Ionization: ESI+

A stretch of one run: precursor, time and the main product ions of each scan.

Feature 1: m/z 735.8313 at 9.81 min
Mass	Rel. Int.
100.084	13
157.121	14
173.077	55
187.080	13
215.149	14
233.177	13
248.166	15
251.045	16
264.186	16
295.110	14
380.262	17
540.868	14
569.365	19
570.310	14
585.446	14
622.687	13
686.945	13
696.949	17
705.029	14
706.022	17
732.030	36
732.548	33
733.030	27
733.373	13
733.506	68
734.012	57
734.178	14
735.837	100

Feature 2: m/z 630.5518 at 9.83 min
Mass	Rel. Int.
137.025	6
152.084	6
179.067	9
237.102	7
261.129	6
265.879	6
282.275	10
322.967	7
355.042	8
365.001	6
369.127	6
382.667	9
385.166	8
432.963	9
463.054	7
540.964	6
570.460	6
571.406	6
575.404	6
581.138	7
627.167	6
627.226	8
627.335	12
627.418	8
627.542	6
627.590	12
628.506	9
630.556	100

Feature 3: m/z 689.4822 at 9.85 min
Mass	Rel. Int.
311.301	5
601.932	4
686.454	6
686.804	56
687.136	100
687.473	37
687.801	23
689.482	13

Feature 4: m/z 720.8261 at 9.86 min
Mass	Rel. Int.
94.942	15
99.079	16
103.061	19
117.091	22
159.135	13
214.142	22
239.086	15
243.136	16
265.180	14
267.098	20
277.221	15
288.195	20
332.784	17
397.218	14
409.288	14
410.244	21
466.987	19
494.011	16
496.319	17
547.854	24
576.386	15
583.887	17
592.906	14
679.461	28
701.803	24
717.346	20
717.488	38
720.826	100

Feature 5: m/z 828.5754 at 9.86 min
Mass	Rel. Int.
101.100	8
213.109	11
233.194	10
251.192	10
305.205	11
345.319	10
380.152	9
409.267	10
487.125	10
496.337	9
583.374	9
631.418	10
721.489	9
739.539	9
751.171	10
758.003	12
767.525	17
771.508	9
806.564	10
825.568	32
825.835	16
825.930	11
826.064	16
826.302	10
826.354	12
826.574	9
826.825	10
828.565	100

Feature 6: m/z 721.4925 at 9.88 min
Mass	Rel. Int.
99.080	17
117.091	10
145.104	12
172.110	14
209.076	10
215.155	21
216.118	12
229.042	10
257.243	10
288.152	13
308.292	10
312.191	10
343.102	11
363.913	15
423.237	14
535.359	11
590.895	11
595.346	12
681.140	11
689.977	10
690.495	11
717.478	12
717.992	13
719.104	16
719.508	14
719.562	11
719.869	19
721.487	100

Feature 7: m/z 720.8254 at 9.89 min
Mass	Rel. Int.
118.088	7
139.079	6
166.129	6
176.138	8
191.131	7
195.808	8
203.048	6
209.074	8
254.184	9
323.284	6
338.833	8
339.890	6
351.743	7
386.973	6
409.966	6
416.244	6
426.219	8
427.345	8
447.287	9
487.321	6
593.377	6
619.339	7
658.414	8
717.499	12
717.630	11
719.015	8
719.182	7
720.825	100

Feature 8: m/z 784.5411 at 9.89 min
Mass	Rel. Int.
166.127	11
173.117	9
175.131	15
319.232	8
320.331	10
332.190	8
345.222	11
349.163	9
362.224	8
380.265	11
385.226	11
405.275	11
430.292	9
463.312	11
477.147	9
512.850	10
513.052	10
642.466	12
735.833	10
769.865	9
777.335	10
780.923	9
782.051	17
782.286	43
782.353	15
782.555	25
782.874	13
784.532	100

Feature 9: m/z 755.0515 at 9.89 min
Mass	Rel. Int.
89.059	13
133.088	18
166.126	27
177.111	19
275.236	11
295.101	10
331.228	12
357.161	11
375.231	12
389.242	17
409.258	13
455.159	11
476.215	12
484.362	14
491.381	11
498.347	14
627.381	12
627.912	13
638.969	13
701.464	15
706.389	13
709.492	13
751.514	21
752.177	13
752.527	21
753.012	12
753.527	20
755.047	100

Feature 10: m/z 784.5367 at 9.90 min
Mass	Rel. Int.
81.033	6
117.088	15
158.125	5
175.135	9
215.144	10
223.102	5
244.170	5
261.131	8
299.267	6
302.211	5
306.876	7
330.882	6
505.339	6
543.025	5
612.920	9
633.401	5
701.062	5
703.526	5
730.150	6
768.524	7
781.621	5
781.899	7
782.040	10
782.299	12
782.540	23
782.793	12
782.921	5
784.538	100

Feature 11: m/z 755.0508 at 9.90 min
Mass	Rel. Int.
106.971	6
148.979	6
175.128	8
179.109	8
200.151	6
214.139	6
233.175	7
273.008	7
295.143	11
323.733	8
328.746	6
351.001	7
387.221	7
390.310	6
417.767	7
482.436	6
506.675	6
604.977	6
666.456	7
687.799	7
732.975	8
735.501	9
750.841	7
751.513	8
753.020	6
753.218	9
753.361	7
755.050	100

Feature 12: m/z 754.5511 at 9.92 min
Mass	Rel. Int.
94.072	7
113.133	6
117.089	10
163.072	9
191.024	8
196.069	9
196.110	8
253.091	8
256.064	7
273.188	16
308.324	6
403.925	8
421.187	6
439.220	8
447.312	9
492.078	9
553.451	8
710.460	7
711.250	9
747.521	6
750.516	23
750.837	51
751.184	25
751.516	12
751.839	7
752.036	6
752.314	6
754.546	100

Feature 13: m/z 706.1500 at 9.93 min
Mass	Rel. Int.
81.031	7
108.084	9
153.054	7
157.104	12
177.113	7
199.135	11
218.134	9
249.172	7
261.141	8
279.868	8
297.189	8
317.173	7
373.127	10
468.310	7
481.286	10
487.812	7
634.818	8
663.411	9
663.944	10
674.974	7
702.505	12
702.652	8
703.517	93
703.752	7
704.019	65
704.334	9
704.513	56
706.150	100

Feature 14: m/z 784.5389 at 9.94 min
Mass	Rel. Int.
179.066	8
182.142	9
233.182	7
244.164	9
259.102	8
337.242	10
354.909	11
369.235	7
389.267	7
400.291	9
408.753	10
409.260	7
451.832	8
519.965	7
583.470	8
642.418	7
754.554	14
766.536	7
781.529	15
781.645	7
782.041	17
782.229	9
782.289	16
782.485	9
782.549	72
782.783	15
782.894	17
784.537	100

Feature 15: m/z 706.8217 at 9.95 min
Mass	Rel. Int.
99.081	5
159.135	6
166.129	8
175.137	5
195.155	7
215.144	5
233.171	8
247.831	7
290.879	6
325.894	5
353.242	6
506.355	7
538.869	5
541.940	7
554.398	6
606.004	5
615.223	9
641.452	6
649.392	5
686.792	6
702.957	7
703.514	64
704.017	100
704.520	49
704.599	5
705.026	20
705.144	6
706.817	52

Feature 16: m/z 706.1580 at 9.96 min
Mass	Rel. Int.
81.030	7
115.073	12
154.064	10
196.952	8
215.138	8
235.159	8
243.164	10
267.183	10
284.852	10
343.198	10
351.913	10
380.246	10
391.425	8
537.255	8
565.897	10
579.372	8
663.066	10
668.028	8
679.414	10
685.024	9
688.646	9
703.418	12
703.513	100
703.610	11
703.795	10
704.017	72
704.131	9
704.517	68

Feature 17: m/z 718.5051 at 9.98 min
Mass	Rel. Int.
99.062	50
101.072	82
117.092	48
195.123	52
219.071	68
233.124	43
244.168	54
267.159	43
277.724	57
283.120	52
308.301	52
343.131	89
525.872	57
587.561	54
605.979	48
641.432	46
647.326	57
686.698	79
687.264	48
714.795	50
715.131	62
715.506	91
716.532	61
718.512	100

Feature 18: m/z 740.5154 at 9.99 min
Mass	Rel. Int.
99.044	10
108.084	13
147.110	11
165.114	9
166.127	8
179.114	9
205.082	12
237.130	14
259.041	11
268.932	12
285.299	9
309.205	9
391.304	9
431.805	11
482.008	10
518.923	9
524.836	8
535.300	8
571.150	9
674.310	12
679.468	11
687.134	10
687.467	10
695.202	9
737.292	11
737.504	13
738.479	8
740.516	100

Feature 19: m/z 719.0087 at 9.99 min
Mass	Rel. Int.
183.056	48
183.212	50
199.079	46
207.080	50
208.135	43
253.105	61
277.224	45
281.855	46
389.253	55
391.329	54
439.209	64
473.324	64
607.383	52
621.426	50
630.219	55
648.437	46
663.461	100
666.220	75
681.998	57
715.454	45
715.591	86
715.907	45
716.027	48
716.526	79
716.648	82
716.861	48
717.262	66
717.442	55

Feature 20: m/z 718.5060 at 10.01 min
Mass	Rel. Int.
112.099	25
117.089	28
123.040	24
137.106	18
138.057	19
173.084	20
185.169	18
229.059	24
235.015	19
251.124	31
253.161	18
254.972	20
360.196	19
381.255	20
467.784	26
483.136	23
491.122	23
495.263	36
518.841	19
560.463	19
584.368	26
662.953	19
663.439	20
698.715	30
714.862	27
715.601	22
716.441	23
718.502	100

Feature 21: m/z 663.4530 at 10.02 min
Mass	Rel. Int.
124.087	10
229.984	10
247.824	11
255.162	10
299.220	9
307.122	10
327.077	16
354.930	9
383.140	22
384.143	9
439.202	56
440.201	11
495.267	84
496.264	28
512.667	10
551.337	44
552.331	34
553.336	9
600.396	9
600.998	9
607.385	34
608.350	11
608.393	21
622.421	9
660.399	9
660.484	9
661.789	11
663.457	100

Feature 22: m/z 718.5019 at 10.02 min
Mass	Rel. Int.
108.086	15
159.140	16
179.107	13
205.078	14
336.813	15
383.135	32
385.021	15
431.280	14
439.209	15
442.302	13
495.265	17
551.334	15
552.335	15
584.370	16
607.409	27
611.383	20
663.457	34
664.445	20
679.465	14
696.692	17
704.026	13
715.530	15
715.612	13
716.064	15
716.439	16
716.483	15
716.814	14
718.499	100

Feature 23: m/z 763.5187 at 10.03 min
Mass	Rel. Int.
101.069	100
102.073	16
117.091	8
244.161	7
302.207	8
309.138	7
313.212	8
316.164	7
346.245	9
365.995	9
366.241	8
394.960	7
431.315	7
445.280	7
447.301	8
521.277	7
525.364	10
545.697	10
555.376	7
641.941	10
677.729	7
706.172	8
718.509	9
719.997	8
746.643	8
760.573	11
761.565	14
761.622	7

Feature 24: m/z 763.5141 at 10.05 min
Mass	Rel. Int.
101.071	100
251.060	5
278.937	7
323.298	4
365.750	8
431.278	7
454.286	6
458.798	5
488.327	5
525.343	7
551.336	5
561.355	4
607.394	5
612.401	4
670.493	5
706.152	12
706.475	7
708.473	6
722.497	5
727.744	6
740.180	5
743.479	6
745.944	5
759.061	5
760.655	6
761.502	5
761.548	6
763.522	5

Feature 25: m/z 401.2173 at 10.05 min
Mass	Rel. Int.
152.044	4
246.090	5
247.932	6
266.953	4
352.679	13
353.185	8
378.004	5
399.256	12
399.308	100

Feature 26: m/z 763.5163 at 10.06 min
Mass	Rel. Int.
85.099	6
98.074	5
101.070	100
102.073	7
117.093	5
278.930	5
301.201	4
350.225	4
706.154	5
706.481	7
759.504	4
760.514	7
761.549	4
763.525	11

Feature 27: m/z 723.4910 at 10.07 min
Mass	Rel. Int.
439.205	6
495.264	4
551.332	6
607.390	4
663.454	12
664.456	6
685.436	100
686.441	33
687.437	5

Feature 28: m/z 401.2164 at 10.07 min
Mass	Rel. Int.
115.963	11
227.927	4
238.115	4
262.055	5
280.072	8
352.676	19
353.185	7
353.677	15
378.012	4
389.209	5
389.711	6
399.306	100

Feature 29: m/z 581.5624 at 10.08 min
Mass	Rel. Int.
88.074	5
137.134	5
221.022	5
245.114	6
279.164	9
282.280	100
283.284	12
309.136	6
311.266	5
325.324	29
326.312	32
327.310	6
333.205	7
342.889	5
343.280	11
343.335	17
344.345	14
507.274	5
558.019	6
563.543	8
564.567	7
565.525	5
578.655	8
579.264	5
579.350	12
579.428	10
579.664	7
581.557	56

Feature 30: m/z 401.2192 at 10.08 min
Mass	Rel. Int.
160.959	5
168.992	5
197.105	4
222.015	8
230.990	4
263.070	7
271.108	4
288.934	5
311.953	4
326.144	4
352.664	6
353.176	4
353.678	18
354.168	4
355.184	5
360.184	5
361.682	5
368.999	6
373.697	6
389.219	5
399.195	7
399.307	100

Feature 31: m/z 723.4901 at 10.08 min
Mass	Rel. Int.
495.270	7
551.327	6
663.449	11
685.436	100
686.441	32
687.446	5
720.823	6
721.162	5

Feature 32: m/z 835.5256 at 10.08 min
Mass	Rel. Int.
101.095	4
173.078	100
174.082	14
685.432	7
686.446	4
831.917	10
832.238	5
832.597	5
832.888	7
833.226	8
833.543	7
833.593	9
833.895	10

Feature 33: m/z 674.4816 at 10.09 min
Mass	Rel. Int.
133.024	9
157.114	6
161.132	7
261.135	7
283.125	9
289.174	9
339.107	6
349.236	6
371.209	8
383.142	6
395.143	9
417.308	6
429.274	9
439.209	6
464.341	7
556.327	6
604.547	12
605.533	10
608.652	8
627.571	6
664.638	8
670.758	7
671.357	7
671.394	7
671.990	14
672.044	7
672.876	7
674.478	100

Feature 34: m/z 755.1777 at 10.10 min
Mass	Rel. Int.
87.057	22
101.053	24
101.094	33
224.138	21
227.243	21
253.850	33
306.177	22
311.080	19
335.218	19
339.897	19
355.028	21
389.899	19
419.984	19
471.357	19
505.347	24
521.318	18
568.422	17
674.967	35
685.458	24
701.905	21
743.625	19
751.433	21
753.020	36
753.072	24
753.189	53
753.504	36
753.548	21
755.187	100

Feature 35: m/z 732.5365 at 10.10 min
Mass	Rel. Int.
85.099	16
110.068	16
157.105	16
176.134	27
186.124	22
269.023	16
306.783	18
312.306	14
320.082	19
333.189	18
349.166	19
375.238	14
380.226	27
402.255	20
409.285	18
438.287	26
452.950	19
466.298	21
496.326	16
663.461	25
664.475	24
687.432	62
688.441	31
729.518	26
729.718	18
730.147	16
730.545	34
732.539	100

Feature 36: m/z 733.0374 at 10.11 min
Mass	Rel. Int.
118.079	11
157.122	7
228.138	9
232.799	7
243.161	10
271.052	11
283.114	14
294.145	8
308.891	7
311.341	12
325.120	11
373.239	7
393.268	8
447.289	8
509.164	9
536.276	8
554.356	8
591.133	8
619.481	8
677.436	7
688.440	8
689.993	8
717.973	8
729.558	14
730.048	12
730.839	8
731.482	8
733.042	100

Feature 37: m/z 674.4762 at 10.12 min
Mass	Rel. Int.
82.945	8
157.115	8
191.070	7
197.158	7
234.079	6
311.301	7
317.013	6
380.237	6
408.991	9
417.284	6
474.308	9
480.082	8
512.679	8
545.704	6
603.551	21
604.567	9
607.413	9
608.218	8
610.377	9
627.258	10
662.098	7
663.479	7
667.021	7
670.513	6
670.741	8
671.995	6
672.512	13
674.477	100

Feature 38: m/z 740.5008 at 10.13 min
Mass	Rel. Int.
99.116	8
101.072	12
155.987	12
181.050	9
255.124	9
265.080	8
284.821	10
331.213	9
344.905	10
398.274	7
436.129	7
463.319	8
489.830	12
501.269	10
513.311	14
524.851	7
537.582	14
549.346	11
575.218	9
617.407	11
670.968	11
683.969	7
691.976	11
701.179	8
735.372	14
736.704	9
738.522	14
740.512	100

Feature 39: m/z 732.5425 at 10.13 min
Mass	Rel. Int.
99.113	8
132.104	10
178.025	11
195.096	9
244.987	9
251.122	11
274.112	8
299.288	12
339.914	11
373.251	8
387.221	12
402.268	12
402.761	11
468.307	8
513.334	11
526.359	10
603.539	17
627.086	8
637.174	10
653.485	9
688.457	12
706.145	9
706.496	11
707.153	11
716.849	10
729.458	9
730.496	14
732.536	100

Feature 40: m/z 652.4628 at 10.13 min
Mass	Rel. Int.
125.012	5
163.143	6
195.102	4
237.113	5
311.300	5
322.213	7
323.147	4
325.193	7
330.966	6
345.243	7
351.232	6
377.202	4
397.287	4
409.009	6
419.322	7
431.304	6
465.264	5
486.209	5
598.002	7
618.033	5
623.008	6
627.011	5
632.327	6
637.193	6
649.988	9
650.474	8
650.958	5
652.464	100

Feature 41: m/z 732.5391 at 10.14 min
Mass	Rel. Int.
85.099	6
117.091	7
171.064	6
173.078	6
181.074	6
273.176	10
281.856	7
287.195	7
313.204	5
319.090	6
329.022	6
362.197	6
390.994	8
434.253	8
496.841	8
513.323	8
525.008	7
525.240	6
599.323	7
625.928	6
655.431	9
687.437	8
700.647	6
706.814	6
729.081	8
729.476	6
729.557	10
732.537	100

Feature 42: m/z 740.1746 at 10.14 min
Mass	Rel. Int.
85.100	13
137.050	11
211.094	16
215.156	13
240.963	14
295.178	16
315.288	13
333.194	10
339.239	12
357.133	11
397.193	11
405.024	11
407.371	10
429.784	11
546.366	10
593.349	15
635.985	18
652.963	27
694.973	12
695.811	11
724.494	13
731.999	14
736.743	14
736.858	13
737.496	17
738.120	14
738.524	11
740.176	100

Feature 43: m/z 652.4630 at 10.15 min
Mass	Rel. Int.
101.059	9
117.962	8
166.125	11
167.100	8
189.050	9
208.170	8
215.145	8
253.095	8
272.973	8
275.165	10
293.145	9
323.179	9
323.252	8
333.200	9
339.071	9
351.210	12
370.871	8
443.268	8
485.108	9
600.484	8
610.112	8
611.397	11
617.554	8
648.736	8
649.212	8
650.447	18
650.554	8
652.464	100

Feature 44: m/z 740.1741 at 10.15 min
Mass	Rel. Int.
81.028	27
186.127	21
201.123	18
215.144	18
251.030	16
253.006	21
264.178	14
282.279	16
300.047	16
321.200	15
397.182	16
402.481	21
410.271	16
417.265	21
420.281	16
525.271	17
526.301	16
533.755	17
569.289	17
621.480	18
682.284	16
698.889	18
713.558	17
732.707	18
736.036	17
737.475	22
737.594	19
740.168	100

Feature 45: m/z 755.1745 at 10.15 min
Mass	Rel. Int.
115.073	13
137.108	12
157.125	13
166.124	12
181.086	14
186.128	27
195.153	14
267.121	12
279.848	13
306.763	14
325.228	12
338.029	12
354.307	12
366.228	15
389.252	17
400.278	11
557.313	13
584.408	12
627.519	12
674.479	26
700.493	12
723.660	14
729.021	16
752.090	11
752.527	13
753.421	12
753.530	21
755.177	100

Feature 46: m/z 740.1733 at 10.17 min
Mass	Rel. Int.
85.100	16
117.091	25
192.109	15
290.904	21
317.003	11
338.246	17
339.235	14
340.229	13
351.136	11
403.130	15
433.286	13
437.798	11
447.295	15
460.295	15
467.328	11
496.233	14
507.416	24
583.398	17
641.974	12
652.970	16
670.694	12
685.442	12
691.474	18
720.497	11
722.140	29
736.739	24
737.409	22
740.177	100

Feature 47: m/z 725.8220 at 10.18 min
Mass	Rel. Int.
95.085	11
175.130	19
233.174	9
243.145	13
331.217	11
391.204	11
407.107	10
495.281	10
496.256	11
555.291	10
599.298	11
607.391	10
632.993	12
654.489	11
663.458	17
670.997	14
685.376	17
685.435	100
686.442	43
687.444	16
723.449	10
723.522	14
723.552	14
723.703	11
724.112	27
724.168	14
724.259	15
725.825	30

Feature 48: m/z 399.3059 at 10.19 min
Mass	Rel. Int.
97.025	4
115.966	10
132.989	3
137.090	3
167.068	3
184.985	3
194.081	3
208.095	2
221.137	4
227.923	4
230.161	3
250.977	4
272.941	4
282.309	4
333.194	3
336.021	3
341.154	4
347.990	3
352.675	6
353.204	3
373.034	3
375.940	4
376.966	2
378.005	11
397.007	3
397.172	3
397.291	3
399.310	100

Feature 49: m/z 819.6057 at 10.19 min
Mass	Rel. Int.
83.084	31
85.101	30
244.957	29
324.984	38
325.213	32
357.342	36
381.196	39
397.178	30
435.927	38
470.243	30
488.787	30
532.000	34
571.053	34
591.808	33
670.948	31
671.545	32
705.084	34
713.645	63
728.511	31
732.525	38
739.469	36
742.280	40
767.767	31
795.562	34
801.108	31
816.250	32
817.080	37
817.608	100

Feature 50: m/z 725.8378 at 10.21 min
Mass	Rel. Int.
108.086	12
166.131	9
175.133	10
306.246	10
342.749	9
366.255	9
393.142	9
399.192	11
439.202	10
495.344	9
545.352	9
554.784	10
612.919	12
663.451	12
679.564	9
685.435	100
686.440	50
686.487	14
687.460	17
688.440	10
693.494	9
722.975	10
723.032	9
723.105	12
723.358	10
723.510	24
724.149	11
724.188	11

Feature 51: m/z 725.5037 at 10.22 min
Mass	Rel. Int.
99.078	10
115.077	13
157.096	6
200.971	7
233.179	8
241.262	15
317.888	8
331.234	8
355.282	7
357.279	6
437.293	7
510.863	8
518.080	7
539.125	9
656.962	8
677.441	9
685.436	96
686.431	26
707.152	9
721.139	8
721.638	9
722.471	8
722.515	7
723.302	8
723.510	15
723.846	12
723.894	10
725.497	100
